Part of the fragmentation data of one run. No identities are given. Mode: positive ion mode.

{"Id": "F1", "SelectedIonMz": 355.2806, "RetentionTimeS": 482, "mzs": [103.062,107.049,107.964,112.116,113.078,124.058,131.092,133.063,147.083,148.092,149.130,157.049,162.056,169.051,190.876,208.048,224.168,225.199,230.151,231.146,239.041,254.139,299.247,328.967,347.393,353.309,353.724,355.282], "intensities": [9,14,14,11,13,11,12,10,10,8,8,9,10,9,10,8,10,8,14,9,9,10,11,9,8,12,9,100]}

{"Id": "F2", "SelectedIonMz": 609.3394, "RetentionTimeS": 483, "mzs": [119.085,122.069,149.021,179.140,183.864,207.985,238.074,265.134,293.198,297.201,301.138,304.174,318.807,343.219,355.214,362.769,364.270,374.948,417.315,441.447,457.248,507.193,533.399,537.747,562.220,606.420,607.327,609.340], "intensities": [2,3,2,3,3,2,3,2,2,2,3,2,3,2,2,2,2,3,2,3,2,3,2,2,2,2,3,100]}

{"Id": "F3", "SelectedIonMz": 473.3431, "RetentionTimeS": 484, "mzs": [83.005,99.859,120.081,121.058,138.907,155.020,158.027,168.096,171.010,176.069,177.055,181.031,199.078,202.088,209.119,221.130,286.070,295.100,359.219,361.219,373.157,420.395,425.275,444.074,445.377,471.293,471.327,473.342], "intensities": [5,7,6,4,4,5,5,4,4,6,5,5,3,4,5,5,4,6,4,5,3,3,5,4,4,4,8,100]}

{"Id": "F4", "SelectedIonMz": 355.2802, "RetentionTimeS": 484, "mzs": [85.103,90.991,102.042,107.049,109.108,148.100,149.023,164.930,181.784,189.081,192.067,205.194,213.018,218.087,226.950,230.136,240.084,254.145,289.070,296.139,298.182,322.341,324.321,339.755,349.720,353.227,353.261,355.281], "intensities": [9,10,12,10,13,10,9,17,11,8,9,8,10,8,8,9,12,8,8,10,9,8,8,9,8,8,9,100]}

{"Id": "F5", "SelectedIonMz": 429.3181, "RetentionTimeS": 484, "mzs": [90.981,105.072,124.098,125.076,133.069,138.102,142.944,149.052,163.067,163.115,167.949,192.004,263.141,268.876,284.036,303.080,311.288,312.299,315.186,364.995,371.164,373.160,381.287,381.386,395.251,420.941,427.303,429.317], "intensities": [7,6,5,4,5,6,5,6,4,7,4,6,6,4,6,5,4,4,5,4,5,5,4,5,4,5,4,100]}

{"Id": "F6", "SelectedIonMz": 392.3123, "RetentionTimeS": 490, "mzs": [81.021,90.975,108.045,122.062,133.088,135.091,150.032,164.109,165.117,177.112,178.112,179.127,208.169,209.027,216.186,262.179,263.181,264.177,267.028,276.161,276.193,290.227,290.251,331.199,337.118,374.308,375.298,390.220], "intensities": [9,10,10,11,11,9,13,12,12,9,12,9,9,8,8,100,19,8,8,9,22,10,8,9,9,12,9,11]}

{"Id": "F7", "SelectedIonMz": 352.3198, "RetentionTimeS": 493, "mzs": [81.071,94.075,95.088,97.049,97.066,109.103,110.104,113.099,117.070,121.104,125.103,135.120,138.132,139.116,141.126,148.088,151.143,154.135,155.139,187.150,193.168,195.175,235.195,289.288,306.254,307.295,335.291,336.292], "intensities": [76,36,63,40,40,91,68,38,63,45,40,42,43,40,55,37,41,43,64,37,41,44,37,45,37,47,100,53]}

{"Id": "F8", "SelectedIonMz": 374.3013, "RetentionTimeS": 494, "mzs": [80.950,96.087,110.071,130.056,136.038,137.081,145.000,145.103,149.066,151.851,174.047,182.978,184.898,230.742,239.235,262.171,271.065,290.125,291.074,300.065,301.220,319.194,321.129,329.973,339.184,357.296,358.296,374.301], "intensities": [8,6,8,7,7,6,8,7,5,5,4,8,7,4,8,6,7,7,6,5,5,6,6,5,6,11,4,100]}

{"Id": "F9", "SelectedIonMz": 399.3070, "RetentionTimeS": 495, "mzs": [78.931,93.069,98.968,111.049,115.980,117.962,129.049,157.967,164.981,184.171,208.998,219.028,226.810,229.148,229.958,244.870,246.028,249.982,295.182,311.288,355.251,371.135,373.978,375.961,379.233,379.312,380.313,399.307], "intensities": [8,7,12,8,10,9,7,7,9,9,9,7,7,8,7,9,7,8,9,9,8,8,9,8,8,8,11,100]}

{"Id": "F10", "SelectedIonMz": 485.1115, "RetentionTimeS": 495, "mzs": [101.062,111.047,121.032,133.083,158.966,159.023,162.943,173.078,175.140,177.108,184.899,218.061,227.043,239.149,245.224,273.176,273.982,288.199,303.221,304.219,335.248,354.356,371.161,409.783,417.022,429.257,482.816,485.111], "intensities": [52,45,47,36,40,46,62,41,46,53,38,38,45,36,34,39,38,36,43,42,41,36,43,39,46,42,41,100]}

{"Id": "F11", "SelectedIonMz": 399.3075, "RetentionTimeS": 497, "mzs": [80.953,84.055,109.103,117.961,149.135,149.988,151.937,159.972,166.148,168.960,177.010,206.843,213.006,238.246,246.922,256.967,266.930,268.104,270.927,280.965,294.803,312.214,327.238,355.971,361.955,388.259,390.460,399.306], "intensities": [9,7,10,16,7,7,8,10,6,7,7,7,8,8,8,7,7,8,7,6,7,7,6,9,7,6,6,100]}

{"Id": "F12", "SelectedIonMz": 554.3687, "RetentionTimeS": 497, "mzs": [107.966,115.967,117.095,158.022,158.973,176.135,206.154,215.879,223.106,234.137,244.845,256.161,313.198,314.354,315.875,316.125,318.033,327.195,331.195,389.246,404.061,422.995,500.117,501.157,510.466,542.227,551.621,554.370], "intensities": [9,9,10,13,11,9,12,10,11,9,8,18,10,9,9,10,9,9,8,9,9,10,9,13,9,9,10,100]}

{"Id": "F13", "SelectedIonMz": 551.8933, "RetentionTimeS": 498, "mzs": [117.090,146.065,164.918,172.874,175.130,233.183,234.179,239.140,283.176,289.117,298.340,313.200,326.161,327.224,331.215,346.246,389.243,390.248,420.945,429.278,447.297,484.924,493.356,517.944], "intensities": [84,60,68,65,91,96,97,71,85,62,68,63,68,100,81,76,84,79,88,74,63,68,63,82]}

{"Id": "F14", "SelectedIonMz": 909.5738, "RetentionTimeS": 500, "mzs": [87.045,89.061,175.137,182.898,198.977,203.132,242.874,247.167,267.041,275.109,299.254,311.839,326.196,381.804,385.932,408.818,412.823,479.245,520.776,529.920,565.837,663.865,759.008,767.515,795.504,905.602,906.451,909.576], "intensities": [9,9,8,6,6,7,8,6,6,7,7,6,6,7,8,7,9,6,7,6,6,6,7,6,11,6,9,100]}

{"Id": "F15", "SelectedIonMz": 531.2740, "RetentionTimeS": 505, "mzs": [101.064,105.072,107.084,107.099,108.092,109.064,117.072,117.091,119.085,120.088,132.084,133.066,135.079,145.108,177.010,177.118,229.153,243.025,246.989,256.263,263.133,312.018,326.214,399.217,445.390,457.422,468.294,528.420], "intensities": [14,13,15,10,8,9,13,13,100,12,10,25,15,10,10,11,10,8,12,9,20,10,16,9,8,10,9,9]}

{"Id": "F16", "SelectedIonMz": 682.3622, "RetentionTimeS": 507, "mzs": [91.057,161.085,193.110,216.935,239.046,337.016,338.043,376.327,393.085,471.664,495.262,525.180,526.188,527.178,528.182,552.325,581.241,582.245,583.241,607.391,637.299,638.309,638.364,639.318,640.309,660.324,663.456,664.448], "intensities": [11,11,11,10,11,15,12,10,46,11,34,24,24,18,10,13,100,52,19,13,57,46,16,10,14,15,12,12]}

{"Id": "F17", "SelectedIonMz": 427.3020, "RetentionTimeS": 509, "mzs": [65.973,82.947,95.131,113.095,129.117,158.017,158.966,164.928,172.005,184.047,190.783,205.912,218.049,228.288,232.940,242.895,261.309,263.060,268.029,268.980,271.048,284.033,286.850,321.075,384.111,407.084,425.365,427.302], "intensities": [4,4,5,4,4,4,4,5,4,5,4,5,4,4,4,4,4,5,4,4,4,5,4,4,4,4,5,100]}

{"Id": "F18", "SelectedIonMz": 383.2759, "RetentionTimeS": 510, "mzs": [51.991,108.088,123.117,128.109,142.081,145.132,161.133,161.982,187.080,195.140,197.124,201.083,222.991,223.095,229.970,266.217,267.064,276.879,288.864,294.033,305.114,311.225,311.274,323.291,339.367,341.188,349.798,383.277], "intensities": [9,9,8,9,9,9,8,7,8,9,8,7,9,9,8,9,7,9,8,8,9,14,7,7,15,10,7,100]}

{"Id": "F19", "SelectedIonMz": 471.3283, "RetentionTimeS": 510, "mzs": [83.052,118.066,136.119,157.119,170.029,178.099,185.997,186.108,206.112,213.082,220.003,226.899,229.160,272.855,287.170,294.217,299.797,332.716,357.138,361.294,370.978,385.062,415.254,419.258,422.446,451.325,469.116,471.327], "intensities": [9,7,5,6,5,5,4,4,5,4,7,5,4,6,5,6,5,6,5,4,6,7,6,5,6,5,6,100]}

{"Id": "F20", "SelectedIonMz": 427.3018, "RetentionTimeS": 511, "mzs": [129.056,133.973,147.124,161.053,181.176,184.886,194.120,202.054,205.909,213.015,216.102,224.198,225.130,229.181,243.097,246.968,256.123,256.824,257.132,271.120,300.810,304.167,311.074,329.793,343.168,422.108,425.287,427.300], "intensities": [9,7,6,10,7,10,9,7,7,7,9,7,8,7,9,8,7,11,7,7,6,7,6,6,8,7,8,100]}

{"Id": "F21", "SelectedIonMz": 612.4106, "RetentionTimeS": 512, "mzs": [115.074,117.092,176.138,186.122,200.880,229.154,233.170,233.964,242.852,257.139,263.083,303.073,310.318,313.203,327.342,331.203,345.248,372.239,429.278,505.333,516.010,531.326,553.264,563.404,609.344,610.356,612.412], "intensities": [6,5,4,5,5,4,8,5,4,5,4,5,7,4,8,6,5,4,6,8,5,4,4,5,6,13,100]}

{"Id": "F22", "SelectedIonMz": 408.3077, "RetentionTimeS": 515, "mzs": [94.034,96.925,108.043,109.050,112.040,122.058,136.074,138.051,149.023,150.089,164.108,165.016,171.020,173.008,178.121,182.194,192.134,193.140,194.117,206.151,248.158,250.178,250.224,251.131,251.178,259.100,278.277,314.174], "intensities": [14,10,20,12,14,10,21,10,12,23,34,12,11,11,63,12,30,11,11,40,19,100,12,10,39,11,10,10]}

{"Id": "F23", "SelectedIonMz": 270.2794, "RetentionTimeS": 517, "mzs": [72.030,117.070,121.102,148.093,150.061,150.103,172.088,176.115,185.112,189.112,201.083,201.977,202.110,214.215,214.917,216.049,226.252,229.085,230.134,231.126,236.824,244.084,244.124,254.243,255.100,257.117,268.271,270.278], "intensities": [5,6,4,11,6,5,4,4,7,6,9,6,4,5,5,4,6,4,5,5,6,5,5,6,4,4,5,100]}

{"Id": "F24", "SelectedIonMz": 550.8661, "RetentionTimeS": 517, "mzs": [87.046,115.967,117.089,122.069,133.059,133.086,184.883,200.866,203.132,205.012,220.965,225.045,242.837,259.174,299.068,302.177,327.214,341.197,342.792,366.425,377.076,399.238,457.278,461.292,497.077,510.489,530.350,530.845], "intensities": [100,22,18,23,18,20,17,18,21,23,18,31,18,19,18,17,20,27,18,20,20,26,28,21,20,17,32,23]}

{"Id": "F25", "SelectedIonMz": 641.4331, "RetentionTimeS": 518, "mzs": [89.059,117.091,133.086,162.994,171.016,175.132,186.123,193.162,205.108,255.159,291.218,294.244,313.198,372.247,389.251,390.947,429.285,447.287,481.201,487.325,505.327,561.076,587.535,622.419,624.952,627.086,641.434], "intensities": [3,12,3,3,3,5,3,3,3,4,5,3,3,3,4,3,3,4,3,3,4,3,3,4,3,3,100]}

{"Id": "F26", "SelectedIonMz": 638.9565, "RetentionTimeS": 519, "mzs": [87.043,115.074,116.108,117.092,134.120,137.011,162.905,175.133,177.113,229.088,233.177,255.145,283.270,291.227,310.306,313.204,319.003,331.202,339.257,349.256,371.237,429.284,447.304,505.330,545.364,563.386,565.374,637.332], "intensities": [38,37,35,100,45,38,36,86,32,41,58,33,49,36,33,64,33,47,33,41,34,83,56,36,38,41,43,71]}

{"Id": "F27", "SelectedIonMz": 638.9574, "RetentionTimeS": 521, "mzs": [78.066,80.950,101.096,115.078,117.091,147.117,157.102,175.130,176.062,187.124,197.120,214.140,233.179,241.053,311.303,313.205,327.346,331.209,339.954,344.023,354.870,389.238,389.773,407.297,445.281,447.287,505.336,519.353], "intensities": [26,36,23,35,34,23,29,45,25,31,28,30,43,32,26,43,24,26,25,25,27,47,24,27,43,100,26,24]}

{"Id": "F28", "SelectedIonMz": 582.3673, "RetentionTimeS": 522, "mzs": [81.939,87.047,109.105,111.115,121.100,184.889,203.130,203.177,204.134,223.033,226.038,243.119,251.127,259.120,341.186,352.321,381.301,399.243,417.245,533.337,558.008,559.361,559.858,560.365,579.537,580.538,582.367], "intensities": [6,19,8,6,6,6,9,7,6,6,6,7,6,8,8,7,6,8,13,8,9,18,11,15,14,8,100]}

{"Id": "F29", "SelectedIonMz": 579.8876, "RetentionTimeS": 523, "mzs": [87.046,88.050,96.093,111.121,114.070,119.087,137.134,145.089,184.985,203.135,210.159,222.102,252.232,281.286,282.289,289.098,296.356,298.117,359.201,381.300,382.299,475.293,520.265,530.338,559.368,559.515,559.865,577.096], "intensities": [100,42,36,38,44,43,63,36,40,62,35,36,38,63,78,36,41,38,52,61,40,36,49,38,61,43,86,37]}

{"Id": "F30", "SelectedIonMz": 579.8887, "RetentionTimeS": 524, "mzs": [47.901,81.075,87.049,94.073,109.105,117.095,128.073,155.068,159.066,179.087,204.128,233.077,282.281,296.288,477.290,502.308,513.364,519.268,519.345,520.264,522.167,530.836,530.902,536.049,537.535,559.371,559.870,560.365], "intensities": [34,32,100,39,64,34,32,47,32,39,32,33,40,32,31,33,32,58,34,44,33,33,36,31,31,48,34,38]}

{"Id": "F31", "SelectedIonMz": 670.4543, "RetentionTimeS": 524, "mzs": [99.084,107.091,117.094,157.129,176.137,179.106,186.124,233.181,235.155,242.850,255.153,283.277,311.177,331.216,429.282,446.718,447.298,603.404,622.026,623.045,641.909,649.456,670.456], "intensities": [3,3,10,3,5,3,3,5,3,3,3,3,3,3,3,3,4,6,9,3,3,3,100]}

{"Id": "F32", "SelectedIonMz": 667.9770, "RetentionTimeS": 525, "mzs": [102.068,108.087,115.077,117.093,157.104,175.133,186.124,196.866,233.179,273.158,283.270,291.222,313.201,371.235,389.255,429.294,487.329,496.263,497.276,497.930,563.377,622.029,623.044,626.347,641.416], "intensities": [17,19,19,78,16,65,27,17,45,17,19,25,43,24,34,45,19,17,23,16,22,100,17,17,16]}

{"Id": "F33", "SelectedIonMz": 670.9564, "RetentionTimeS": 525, "mzs": [73.906,87.047,101.060,117.093,157.132,175.131,183.178,184.110,197.120,232.992,233.176,255.164,291.221,313.195,327.891,389.256,429.273,447.288,477.708,505.335,545.358,546.366,587.538,609.114,668.649,669.187,669.456,670.959], "intensities": [3,3,7,6,5,5,3,3,4,3,6,4,4,3,3,7,5,4,3,4,4,3,4,4,3,4,8,100]}

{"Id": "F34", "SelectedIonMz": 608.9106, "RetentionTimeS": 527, "mzs": [87.045,101.060,138.910,144.069,162.918,175.051,175.134,183.135,200.115,203.131,213.016,272.977,277.065,281.290,283.285,284.265,284.818,309.814,310.318,333.215,344.333,359.196,482.272,538.851,588.388,588.887,597.396,607.374], "intensities": [100,30,36,29,31,38,53,28,39,56,31,28,31,41,52,29,59,33,49,31,32,37,32,37,72,65,28,75]}

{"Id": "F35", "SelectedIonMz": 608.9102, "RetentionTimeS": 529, "mzs": [87.046,88.059,97.066,117.092,127.043,175.131,184.889,203.128,261.162,281.297,282.281,283.155,300.312,310.312,327.332,330.018,341.196,359.201,417.248,418.247,428.781,515.373,524.113,559.802,565.563,588.388,588.894,591.365], "intensities": [100,13,12,21,11,16,15,32,20,13,11,11,11,13,20,11,20,16,12,12,12,13,12,12,11,43,34,15]}

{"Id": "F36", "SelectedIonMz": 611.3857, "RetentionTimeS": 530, "mzs": [87.044,88.051,99.084,116.106,157.123,163.111,165.066,210.041,239.045,261.167,270.189,282.278,294.914,310.310,344.791,399.233,475.287,536.357,559.365,559.866,573.396,588.384,588.886,589.381,589.893,604.412,609.341,611.388], "intensities": [20,10,8,7,8,7,7,8,7,12,8,17,7,13,8,11,10,7,8,8,7,18,15,8,9,8,26,100]}

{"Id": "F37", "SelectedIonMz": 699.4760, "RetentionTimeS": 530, "mzs": [97.066,101.098,115.080,117.092,117.109,138.114,171.102,175.132,176.147,203.129,215.145,217.079,233.176,302.824,311.290,313.199,314.281,315.215,331.203,355.076,371.246,372.747,442.037,468.855,505.324,569.884,679.458,699.475], "intensities": [4,5,8,10,4,4,4,9,4,7,4,4,5,4,5,5,4,4,4,5,5,4,4,4,5,4,5,100]}

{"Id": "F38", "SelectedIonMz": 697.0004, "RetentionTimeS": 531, "mzs": [87.047,89.063,108.087,117.092,118.096,173.168,175.134,178.115,186.119,200.118,211.105,213.111,215.145,227.970,233.176,234.180,244.162,255.156,279.825,331.204,333.098,371.244,389.247,447.292,452.992,622.457,634.151,679.461], "intensities": [20,16,20,100,18,19,30,19,23,17,17,18,17,17,52,26,17,17,21,30,17,25,19,25,17,17,16,19]}

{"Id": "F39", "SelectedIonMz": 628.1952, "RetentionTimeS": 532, "mzs": [149.044,167.055,209.008,223.064,224.065,225.046,226.043,266.996,268.980,281.049,285.010,286.012,287.007,297.081,299.062,300.062,301.062,304.023,355.070,356.071,357.067,359.025,361.028,371.106,373.087,429.087,430.107,543.012], "intensities": [9,11,7,51,12,17,16,12,8,15,45,18,10,15,34,20,9,8,100,34,14,40,12,14,14,7,7,9]}

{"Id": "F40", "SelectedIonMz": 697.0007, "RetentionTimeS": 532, "mzs": [87.049,99.080,101.102,117.092,118.097,175.135,176.136,186.125,215.141,233.175,274.192,291.219,292.220,311.121,311.291,313.197,371.239,371.313,389.251,429.296,447.290,556.777,563.381,603.409,622.426,634.170,662.065,694.465], "intensities": [12,16,16,100,12,41,16,16,20,54,12,16,13,13,17,23,14,13,13,15,12,13,20,16,18,13,15,36]}

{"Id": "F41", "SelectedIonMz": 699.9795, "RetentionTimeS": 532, "mzs": [115.082,117.091,157.105,168.101,170.030,175.135,176.139,189.079,192.029,215.141,233.174,233.213,235.189,255.160,291.212,302.814,313.206,331.207,349.197,371.238,389.248,429.282,447.294,505.324,612.439,680.465,698.467,699.979], "intensities": [4,8,2,2,2,9,3,3,2,2,7,2,2,5,3,2,4,2,2,4,2,5,2,2,2,2,5,100]}

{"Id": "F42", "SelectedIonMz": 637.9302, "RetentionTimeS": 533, "mzs": [87.046,88.051,101.100,117.089,133.089,145.089,157.134,159.142,200.119,203.129,233.174,261.174,271.167,341.195,360.212,399.244,417.244,457.286,475.299,476.283,515.333,533.327,573.375,590.347,592.369,617.408,617.909,635.145], "intensities": [100,16,11,29,11,14,16,16,15,26,22,28,12,13,14,15,19,13,23,13,16,14,12,13,15,57,32,18]}

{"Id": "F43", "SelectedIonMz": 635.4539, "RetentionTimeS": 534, "mzs": [87.047,108.085,117.092,145.087,175.136,176.133,185.892,197.129,203.130,215.163,222.882,233.176,257.216,284.825,287.033,310.314,313.193,319.208,324.989,341.192,359.205,418.246,453.318,457.274,475.284,487.362,591.372,633.462], "intensities": [100,9,38,14,16,10,9,9,35,10,9,13,11,10,11,15,9,11,9,14,14,12,10,25,16,13,12,13]}

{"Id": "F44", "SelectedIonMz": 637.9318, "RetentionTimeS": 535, "mzs": [79.065,87.046,88.050,115.076,117.094,170.045,175.131,200.124,203.128,255.160,261.170,267.129,309.325,359.207,399.233,417.247,430.297,473.268,475.286,533.333,534.333,553.886,589.356,591.365,617.406,617.903,618.403,635.497], "intensities": [12,100,14,22,13,11,18,23,13,12,23,11,15,20,14,19,11,11,24,11,16,12,15,13,27,37,11,18]}

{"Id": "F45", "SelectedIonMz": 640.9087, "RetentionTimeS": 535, "mzs": [87.047,88.048,137.137,166.100,175.129,197.114,215.203,223.060,229.145,261.181,297.946,341.197,359.207,476.285,546.380,560.352,561.948,588.383,591.365,611.406,617.407,617.906,618.406,618.896,639.272,640.910], "intensities": [39,6,9,7,18,12,6,6,8,14,6,13,11,13,8,7,7,9,7,6,18,11,17,7,8,100]}

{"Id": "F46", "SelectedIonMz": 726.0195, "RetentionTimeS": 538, "mzs": [117.094,124.091,132.105,148.851,157.120,175.134,186.129,215.145,233.177,244.164,254.139,255.154,291.215,313.202,330.910,331.210,345.186,389.257,537.477,563.382,621.409,704.974,717.239,719.484], "intensities": [100,20,19,20,30,87,20,26,79,25,23,41,55,34,19,56,20,36,20,50,20,25,19,22]}

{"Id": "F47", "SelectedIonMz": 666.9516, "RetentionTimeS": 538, "mzs": [87.046,96.046,100.085,107.971,117.093,145.087,203.127,229.133,261.175,284.815,306.179,319.208,335.690,341.189,359.203,399.234,476.279,487.338,533.337,591.371,604.403,622.029,623.035,631.403,646.425,646.940,649.428,664.425], "intensities": [100,28,22,20,52,27,58,18,19,20,19,34,19,36,28,30,21,21,43,28,19,64,26,25,46,30,30,26]}

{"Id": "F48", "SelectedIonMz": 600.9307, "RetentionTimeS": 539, "mzs": [99.086,115.075,118.973,129.104,157.123,160.036,170.087,207.095,215.164,245.144,250.137,283.166,295.149,312.321,315.021,361.148,381.855,466.409,469.307,479.159,505.333,544.374,558.176,582.380,598.399,598.895,599.411], "intensities": [47,56,56,48,100,49,56,53,48,60,48,50,55,49,50,63,56,62,58,52,45,47,57,57,60,47,88]}

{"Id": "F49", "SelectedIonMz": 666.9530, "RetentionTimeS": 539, "mzs": [81.072,87.046,115.075,117.092,145.086,175.135,197.115,203.129,255.156,261.168,262.176,359.208,417.248,418.248,459.288,475.281,487.336,533.328,591.373,592.381,617.405,617.912,622.030,623.031,646.427,646.927,647.423,663.957], "intensities": [9,100,22,44,17,20,17,40,13,17,9,13,18,9,13,12,12,15,12,9,12,9,37,15,86,44,19,9]}

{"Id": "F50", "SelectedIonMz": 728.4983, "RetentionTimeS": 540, "mzs": [60.093,115.074,117.092,118.098,175.137,176.136,187.127,195.003,233.177,255.158,302.700,313.197,314.202,389.247,429.281,447.290,564.378,597.881,604.410,680.466,681.452,720.483,728.497], "intensities": [2,4,8,2,10,5,2,2,4,2,2,3,2,6,5,2,4,2,2,3,2,2,100]}

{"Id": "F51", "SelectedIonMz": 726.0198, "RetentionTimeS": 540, "mzs": [80.946,99.080,108.088,109.081,109.104,117.091,138.133,146.111,155.097,157.101,159.145,175.133,176.162,186.128,233.175,291.214,313.196,349.255,389.253,447.289,506.355,537.482,546.379,563.373,564.384,662.452,669.422,680.466], "intensities": [15,18,12,11,14,100,12,11,11,19,13,49,11,19,35,35,12,12,24,12,12,11,13,23,16,15,15,18]}

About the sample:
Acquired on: maxis
Preparation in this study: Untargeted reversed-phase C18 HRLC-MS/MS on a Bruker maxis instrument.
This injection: medium: CA-MHB; run type: medium control
Data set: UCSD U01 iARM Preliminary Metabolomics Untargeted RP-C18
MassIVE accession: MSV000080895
